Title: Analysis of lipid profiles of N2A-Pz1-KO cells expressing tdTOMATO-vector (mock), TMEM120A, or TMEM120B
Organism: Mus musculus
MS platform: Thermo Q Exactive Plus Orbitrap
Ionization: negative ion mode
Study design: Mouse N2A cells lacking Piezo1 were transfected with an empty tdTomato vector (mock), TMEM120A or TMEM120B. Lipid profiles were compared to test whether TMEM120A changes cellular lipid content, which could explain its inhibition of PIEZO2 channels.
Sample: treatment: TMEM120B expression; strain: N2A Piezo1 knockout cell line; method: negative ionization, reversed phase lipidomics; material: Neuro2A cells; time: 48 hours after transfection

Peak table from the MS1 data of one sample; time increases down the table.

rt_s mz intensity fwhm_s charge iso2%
807 796.513 2.2e5 10 1 -
807 794.257 2.0e5 8 - -
807 855.247 1.5e5 8 - -
807 888.353 8.8e4 9 - -
807 313.078 7.0e4 8 - -
807 612.521 6.4e4 8 - -
807 764.516 3.6e5 5 - -
807 819.552 3.3e5 13 1 -
807 900.636 1.0e5 12 - -
807 880.600 8.1e4 9 - -
807 233.045 7.1e4 17 - -
807 847.346 7.0e4 15 - -
807 751.514 6.4e4 6 - -
807 761.556 5.1e4 3 - -
807 624.485 5.1e4 5 - -
807 225.150 4.9e4 6 - -
808 829.598 2.7e5 8 - -
808 509.338 2.4e5 7 - -
808 774.539 2.3e5 10 - -
808 572.463 2.2e5 7 1 -
808 742.540 1.6e5 3 - -
808 864.637 1.4e5 9 - -
808 769.235 1.3e5 13 - -
808 899.605 1.2e5 11 - -
808 720.483 9.5e4 14 - -
808 756.459 9.0e4 8 - -
808 477.358 7.2e4 12 - -
808 691.503 6.1e4 15 - -
808 587.491 5.1e4 3 - -
808 822.624 5.0e4 5 - -
808 903.599 2.9e5 10 1 -
808 948.599 1.6e5 8 1 -
808 797.606 1.4e5 10 1 -
808 833.573 1.4e5 10 - -
808 873.638 1.3e5 8 1 -
808 812.585 1.2e5 11 - -
808 580.363 1.2e5 10 - -
808 759.502 1.1e5 13 - -
808 807.587 1.1e5 11 - -
808 781.580 8.2e4 5 - -
